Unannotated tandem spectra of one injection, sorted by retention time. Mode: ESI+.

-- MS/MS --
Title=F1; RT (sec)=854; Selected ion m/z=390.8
m/z;intensidad
112.6;41
148.9;999
163.0;29
166.7;453
259.6;30
260.5;150
278.7;650

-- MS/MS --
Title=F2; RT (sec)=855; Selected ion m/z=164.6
m/z;intensidad
105.7;303
108.7;94
117.3;106
119.4;72
131.8;364
132.6;532
133.6;286
135.6;432
145.3;70
149.7;395
150.6;130
165.0;999

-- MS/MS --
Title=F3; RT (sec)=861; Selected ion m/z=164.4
m/z;intensidad
87.7;169
100.5;286
103.0;118
106.4;294
108.8;123
114.5;135
119.6;431
122.7;497
131.9;233
132.6;999
133.8;85
136.1;403
136.9;342
145.4;338
146.6;805
148.1;163
149.5;105
150.4;386

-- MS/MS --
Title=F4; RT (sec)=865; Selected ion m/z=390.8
m/z;intensidad
112.6;46
148.9;999
166.7;524
180.7;20
259.8;40
260.4;119
278.7;651

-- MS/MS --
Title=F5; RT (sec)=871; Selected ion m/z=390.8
m/z;intensidad
112.4;46
148.9;999
166.7;490
180.7;42
259.4;35
260.4;172
278.7;762

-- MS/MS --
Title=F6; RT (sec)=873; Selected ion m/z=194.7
m/z;intensidad
88.7;247
111.9;162
117.5;177
122.4;127
134.8;300
147.9;143
158.9;125
161.7;488
162.7;93
165.9;214
166.7;140
175.4;141
176.6;999
179.7;211
180.7;255
194.7;570

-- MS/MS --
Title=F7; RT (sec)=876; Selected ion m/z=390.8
m/z;intensidad
112.7;32
148.9;999
166.6;470
180.5;27
259.6;34
260.5;143
278.6;760

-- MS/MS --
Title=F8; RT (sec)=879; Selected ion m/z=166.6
m/z;intensidad
74.9;108
104.9;348
106.6;135
108.9;112
120.0;276
120.9;250
122.8;104
125.0;49
134.7;299
137.7;71
138.9;700
147.5;28
148.9;943
152.5;999
166.6;114

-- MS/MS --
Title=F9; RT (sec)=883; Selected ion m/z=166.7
m/z;intensidad
70.8;41
80.8;97
104.7;65
108.8;65
120.0;380
120.8;58
134.4;371
139.0;250
148.6;305
151.3;147
152.5;739
164.7;39
166.8;999

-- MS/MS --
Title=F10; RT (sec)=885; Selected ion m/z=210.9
m/z;intensidad
69.7;49
92.9;44
104.9;23
106.9;44
120.7;29
126.8;73
148.8;999
152.4;27
165.2;21
166.8;51
175.4;38
178.9;58
182.8;374
184.6;35
191.2;34
191.9;53
192.7;117
194.1;110
196.6;54
206.7;41
208.4;30
210.9;509

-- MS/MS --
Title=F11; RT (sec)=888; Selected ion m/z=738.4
m/z;intensidad
276.9;366
331.4;247
359.9;476
440.9;348
460.0;899
528.1;52
579.9;999
603.1;426
640.8;74
643.3;274
723.2;781
728.4;837
738.0;279

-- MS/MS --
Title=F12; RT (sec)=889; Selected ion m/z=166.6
m/z;intensidad
78.7;513
80.7;155
107.1;182
119.8;999
120.9;468
124.8;281
130.6;67
133.6;169
134.6;745
138.0;124
138.6;731
148.5;945
152.6;741
166.8;445

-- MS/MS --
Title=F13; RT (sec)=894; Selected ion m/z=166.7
m/z;intensidad
92.9;109
119.7;612
120.9;36
122.9;160
134.7;201
139.0;118
145.9;79
148.8;593
150.0;140
152.3;999
166.8;295

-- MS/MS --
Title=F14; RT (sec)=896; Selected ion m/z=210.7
m/z;intensidad
73.8;73
106.9;95
122.6;105
127.2;45
148.9;999
151.0;124
164.7;31
166.6;222
178.5;58
182.9;286
192.2;86
192.9;476
193.8;78
200.6;27
210.9;595

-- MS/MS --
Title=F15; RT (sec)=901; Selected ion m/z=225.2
m/z;intensidad
132.5;71
151.5;248
160.4;51
179.5;84
180.9;999
188.9;55
192.8;250
196.9;116
197.8;37
206.7;677
210.4;280
213.0;245
224.9;357

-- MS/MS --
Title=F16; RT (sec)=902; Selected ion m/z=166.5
m/z;intensidad
82.8;91
93.8;116
104.7;304
106.7;159
110.0;46
119.8;739
120.6;77
130.5;369
133.4;189
134.7;752
136.9;95
139.1;46
146.6;89
148.0;904
148.7;999
149.9;98
151.9;469
152.5;686
166.8;574

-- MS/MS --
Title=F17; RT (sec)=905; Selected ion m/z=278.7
m/z;intensidad
148.9;636
166.8;41
176.8;25
193.0;29
204.5;999
206.5;126
214.7;100
222.6;74
232.5;128
233.7;222
236.6;33
259.5;217
260.9;152
263.6;169
264.3;97
279.1;83

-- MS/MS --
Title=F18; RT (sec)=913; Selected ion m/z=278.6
m/z;intensidad
90.9;81
148.9;308
162.9;45
199.9;37
201.5;34
204.6;999
220.6;70
222.8;99
236.6;47
243.7;20
249.4;27
250.8;291
260.5;49
264.4;361

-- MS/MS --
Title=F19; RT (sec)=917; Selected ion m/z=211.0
m/z;intensidad
92.4;44
118.5;168
123.0;144
126.6;93
133.0;103
141.0;41
147.9;196
148.8;999
154.8;28
164.7;166
166.2;55
167.0;103
174.8;47
182.3;113
183.0;86
184.3;97
192.2;127
192.8;144
193.8;109
210.9;664

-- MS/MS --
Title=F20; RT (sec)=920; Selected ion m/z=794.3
m/z;intensidad
325.9;431
423.1;214
579.8;243
715.2;400
717.2;292
747.9;677
752.1;911
758.8;999
776.0;144
777.4;288
794.0;491

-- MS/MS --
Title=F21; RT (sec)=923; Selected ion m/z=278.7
m/z;intensidad
146.7;155
148.9;455
161.7;29
166.6;403
168.0;149
204.5;999
208.8;81
238.3;129
246.5;258
250.4;297
259.9;38
260.7;221
263.8;181
276.1;40
278.8;183

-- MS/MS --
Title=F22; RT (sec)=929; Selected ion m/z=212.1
m/z;intensidad
84.5;77
108.7;161
137.6;109
148.7;551
150.0;633
151.7;165
166.4;58
167.9;354
177.0;78
194.8;999
199.8;931
205.1;315
211.9;293

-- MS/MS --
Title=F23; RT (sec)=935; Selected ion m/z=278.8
m/z;intensidad
121.0;36
148.8;665
166.7;264
202.7;171
203.8;47
204.7;999
218.8;52
221.7;65
224.4;76
233.5;22
250.6;36
260.8;40
261.9;129
264.3;113
278.9;143

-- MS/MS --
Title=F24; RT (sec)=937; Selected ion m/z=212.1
m/z;intensidad
70.8;110
120.7;279
136.6;213
146.6;113
147.9;112
148.9;625
149.7;999
164.6;178
167.7;382
176.8;212
183.9;445
194.1;634
195.0;659
212.0;153

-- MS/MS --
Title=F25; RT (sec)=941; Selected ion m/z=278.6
m/z;intensidad
107.9;117
116.7;76
148.9;999
166.5;193
180.3;97
203.8;167
204.6;727
214.7;104
233.2;56
243.1;71
250.6;266
259.7;90
260.3;64
264.6;599
268.0;45

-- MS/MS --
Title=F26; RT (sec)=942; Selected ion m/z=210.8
m/z;intensidad
69.6;27
99.8;28
136.5;35
148.8;999
149.6;30
166.9;145
178.7;54
182.1;35
182.8;34
192.8;77
194.0;24
206.8;21
211.0;180

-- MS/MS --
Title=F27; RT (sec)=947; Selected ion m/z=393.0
m/z;intensidad
113.4;21
148.9;999
149.9;578
150.9;20
166.7;478
167.7;233
180.7;38
260.1;44
260.8;137
261.6;154
267.6;52
277.0;28
278.7;389
279.7;690
280.7;130
374.8;33
384.9;83

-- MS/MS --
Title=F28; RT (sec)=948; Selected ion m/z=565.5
m/z;intensidad
221.5;112
252.7;104
275.8;245
337.1;215
360.1;187
377.8;174
463.1;123
490.9;219
512.7;950
515.1;150
516.5;203
518.4;129
519.6;113
533.9;328
548.0;258
551.3;45
556.3;999

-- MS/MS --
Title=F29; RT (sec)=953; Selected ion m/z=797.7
m/z;intensidad
418.5;237
438.0;221
446.1;251
459.2;375
566.2;231
584.0;44
589.5;246
663.9;365
681.2;206
716.5;307
753.3;429
761.0;98
761.6;194
763.3;41
775.8;999
779.7;227
787.1;595

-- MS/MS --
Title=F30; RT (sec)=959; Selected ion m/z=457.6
m/z;intensidad
226.6;209
253.4;225
262.0;105
364.4;213
397.9;47
405.1;999
417.9;98
439.9;301
442.1;479
457.9;411

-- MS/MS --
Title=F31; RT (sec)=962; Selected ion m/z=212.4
m/z;intensidad
85.5;123
142.8;55
149.0;98
149.9;346
153.8;102
165.7;114
167.9;55
184.7;80
193.9;336
194.7;999

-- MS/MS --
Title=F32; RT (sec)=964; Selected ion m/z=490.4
m/z;intensidad
221.0;172
266.8;117
283.9;119
378.6;999
436.8;62
440.9;84
452.8;319
454.8;366
456.7;391
460.0;624
472.1;73
480.9;53

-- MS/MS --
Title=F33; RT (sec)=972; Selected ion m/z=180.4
m/z;intensidad
104.9;102
111.0;58
119.8;79
120.8;102
122.5;282
124.0;43
144.7;186
152.9;47
162.7;999
164.4;46
165.4;76
180.7;92

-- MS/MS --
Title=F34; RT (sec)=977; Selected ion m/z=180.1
m/z;intensidad
106.8;67
134.6;81
136.5;81
137.7;129
146.8;202
152.7;159
162.0;385
162.7;904
163.9;80
165.6;135
166.5;999
180.3;44

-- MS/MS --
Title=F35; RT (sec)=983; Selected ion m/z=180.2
m/z;intensidad
87.5;82
117.8;139
120.7;50
122.8;190
147.8;201
153.1;30
161.9;593
162.7;999
167.1;70

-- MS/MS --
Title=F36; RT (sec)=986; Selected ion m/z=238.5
m/z;intensidad
116.7;69
122.9;54
135.6;135
158.9;28
162.8;999
195.0;49
210.9;210
220.8;80
228.3;185
238.4;49

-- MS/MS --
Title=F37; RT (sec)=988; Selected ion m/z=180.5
m/z;intensidad
85.4;77
97.9;70
104.8;92
106.7;65
120.8;107
122.7;459
124.7;69
134.9;261
136.7;76
147.6;64
148.5;81
152.9;86
162.7;999
163.6;46
166.5;50
178.0;78

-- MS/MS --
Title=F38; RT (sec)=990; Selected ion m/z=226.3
m/z;intensidad
85.8;117
121.1;225
137.7;192
181.8;646
185.3;76
194.7;49
207.7;75
208.9;999
225.9;297

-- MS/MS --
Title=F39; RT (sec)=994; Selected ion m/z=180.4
m/z;intensidad
80.4;115
119.9;97
122.6;96
123.7;39
134.7;36
147.7;83
148.5;191
153.0;60
162.6;999
180.1;185

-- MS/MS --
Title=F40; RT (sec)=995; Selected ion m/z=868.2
m/z;intensidad
490.1;742
620.0;884
703.4;91
709.9;549
761.0;209
768.5;80
769.9;196
814.2;336
849.8;178
858.2;194
860.0;999
868.1;351

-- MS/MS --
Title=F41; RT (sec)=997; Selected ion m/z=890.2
m/z;intensidad
398.0;158
451.0;188
493.3;122
627.1;34
663.5;167
684.5;58
726.7;43
744.3;615
745.1;999
759.8;39
766.5;226
797.4;47
810.6;145
846.0;520
857.8;39
858.5;243
867.7;602
868.8;37
890.1;58

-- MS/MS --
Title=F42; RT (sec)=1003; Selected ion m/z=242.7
m/z;intensidad
125.1;42
129.4;58
150.5;95
157.2;161
165.0;132
182.7;115
186.3;45
188.5;34
197.0;58
200.8;242
206.9;36
209.8;38
210.7;26
214.2;111
214.9;25
223.9;41
224.9;78
228.5;164
231.2;32
242.9;999

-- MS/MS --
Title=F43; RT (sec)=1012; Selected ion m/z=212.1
m/z;intensidad
108.9;126
111.7;237
135.0;95
140.6;232
148.7;76
149.7;782
150.7;199
155.5;92
162.7;89
165.4;544
166.1;80
167.0;45
167.8;69
171.6;53
182.6;154
183.7;360
191.8;210
192.7;430
193.7;45
194.7;999
200.5;189
212.0;193

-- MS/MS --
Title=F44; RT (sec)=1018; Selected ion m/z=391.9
m/z;intensidad
148.9;999
162.9;37
166.0;33
166.7;482
259.2;23
260.3;255
278.6;820

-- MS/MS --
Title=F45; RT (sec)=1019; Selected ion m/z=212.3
m/z;intensidad
109.5;96
111.7;75
126.8;235
142.3;61
148.9;186
149.8;314
167.9;137
174.3;147
175.7;355
176.8;348
180.1;138
182.5;137
193.7;167
194.9;999
200.6;344
203.1;34

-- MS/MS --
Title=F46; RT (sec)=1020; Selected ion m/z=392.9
m/z;intensidad
112.3;54
149.0;999
150.0;556
150.9;33
166.7;479
167.7;209
180.6;53
181.6;33
259.5;22
260.2;170
260.9;112
261.5;257
278.7;488
279.7;942
280.6;98
347.0;77
360.5;30
361.7;41
383.0;46
384.8;26

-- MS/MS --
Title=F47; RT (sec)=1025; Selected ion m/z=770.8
m/z;intensidad
326.8;148
343.9;882
397.6;172
484.0;330
486.2;136
490.5;96
522.9;344
542.6;477
588.2;405
619.1;250
653.1;402
663.6;999
687.0;310
724.0;201
737.8;176
742.5;259
751.0;671
753.1;126
755.8;85
759.0;443
768.8;325
771.2;400

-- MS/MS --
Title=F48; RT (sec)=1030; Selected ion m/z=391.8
m/z;intensidad
112.5;36
148.9;999
162.9;35
166.7;479
259.9;103
260.6;117
277.9;50
278.7;774

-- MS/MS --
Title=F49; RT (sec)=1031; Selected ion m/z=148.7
m/z;intensidad
83.8;24
102.1;21
104.7;27
106.7;26
116.5;999
120.8;66
129.7;186
130.6;111
131.4;20
134.4;482
147.2;86
148.6;488

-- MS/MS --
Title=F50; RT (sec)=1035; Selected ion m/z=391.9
m/z;intensidad
112.5;46
148.9;898
150.0;24
163.0;25
166.7;378
180.6;28
259.5;59
260.4;212
278.6;999

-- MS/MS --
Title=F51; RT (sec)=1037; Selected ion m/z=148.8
m/z;intensidad
73.8;76
101.7;47
102.4;26
104.9;32
114.0;73
116.5;999
119.8;25
120.8;21
129.6;139
130.7;30
134.4;593
138.5;74
148.8;375

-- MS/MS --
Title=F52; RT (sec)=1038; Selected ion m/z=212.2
m/z;intensidad
98.6;113
123.9;284
137.5;141
148.8;182
149.7;878
153.8;210
176.7;102
194.7;999
211.9;519

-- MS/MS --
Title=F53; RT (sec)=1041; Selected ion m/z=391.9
m/z;intensidad
112.4;39
148.9;999
149.7;43
166.7;486
180.6;23
259.8;53
260.5;200
277.2;21
278.0;24
278.6;852

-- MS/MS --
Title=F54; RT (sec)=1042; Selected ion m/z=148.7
m/z;intensidad
101.6;79
116.6;999
130.7;63
134.3;468
149.0;194

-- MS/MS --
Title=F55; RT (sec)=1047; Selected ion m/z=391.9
m/z;intensidad
112.5;21
148.9;999
166.6;492
259.5;50
260.4;240
278.6;873

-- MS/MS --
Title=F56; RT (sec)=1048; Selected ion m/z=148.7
m/z;intensidad
85.1;36
105.9;24
116.6;999
129.7;45
134.4;312
138.7;55
148.4;91
149.0;153

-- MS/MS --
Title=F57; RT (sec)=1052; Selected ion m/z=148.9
m/z;intensidad
58.7;35
72.1;42
88.7;65
89.7;32
102.5;41
104.9;62
115.7;73
116.6;999
129.8;49
131.5;28
133.9;125
134.6;257
138.6;39
148.8;220

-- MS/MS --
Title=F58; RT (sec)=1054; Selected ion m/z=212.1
m/z;intensidad
85.7;251
95.0;369
99.9;288
134.8;187
149.9;999
156.4;276
165.8;542
176.0;54
179.6;69
193.0;189
194.8;554
197.1;404
200.5;284
211.8;792

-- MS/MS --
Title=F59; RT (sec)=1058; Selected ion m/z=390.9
m/z;intensidad
112.5;28
148.9;999
163.0;32
166.7;495
260.3;134
278.0;54
278.7;701

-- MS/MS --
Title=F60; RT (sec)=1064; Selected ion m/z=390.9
m/z;intensidad
148.3;26
148.9;999
166.6;569
259.7;66
260.5;193
278.6;765

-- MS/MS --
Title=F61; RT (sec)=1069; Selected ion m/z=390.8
m/z;intensidad
112.6;22
148.9;999
162.9;22
166.7;546
180.6;25
260.0;78
260.7;72
277.9;26
278.6;660

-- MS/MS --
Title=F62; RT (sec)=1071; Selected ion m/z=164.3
m/z;intensidad
92.8;114
102.7;82
107.9;25
119.6;165
121.0;63
128.5;84
131.5;78
132.5;314
133.6;217
134.7;43
136.6;171
146.8;35
149.7;999
150.6;297
162.4;68

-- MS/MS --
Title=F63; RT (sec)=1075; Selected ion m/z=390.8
m/z;intensidad
112.6;54
148.9;999
162.9;28
166.7;540
180.7;22
259.9;101
260.6;124
277.7;25
278.7;830

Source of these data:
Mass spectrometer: LCQ Advantage
Study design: Pseudomonas aeruginosa PA14 was grown with or without the bile acid taurolithocholic acid (TLCA) to see how it alters specialized metabolism. Extracts were separated into fractions A-G and analysed by tandem MS, with media-only and media plus TLCA controls.
This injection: run type: medium control; treatment: taurolithocholic acid (TLCA)
Title: Biofilm inhibitor taurolithocholic acid alters colony morphology, specialized metabolism, and virulence of Pseudomonas aeruginosa
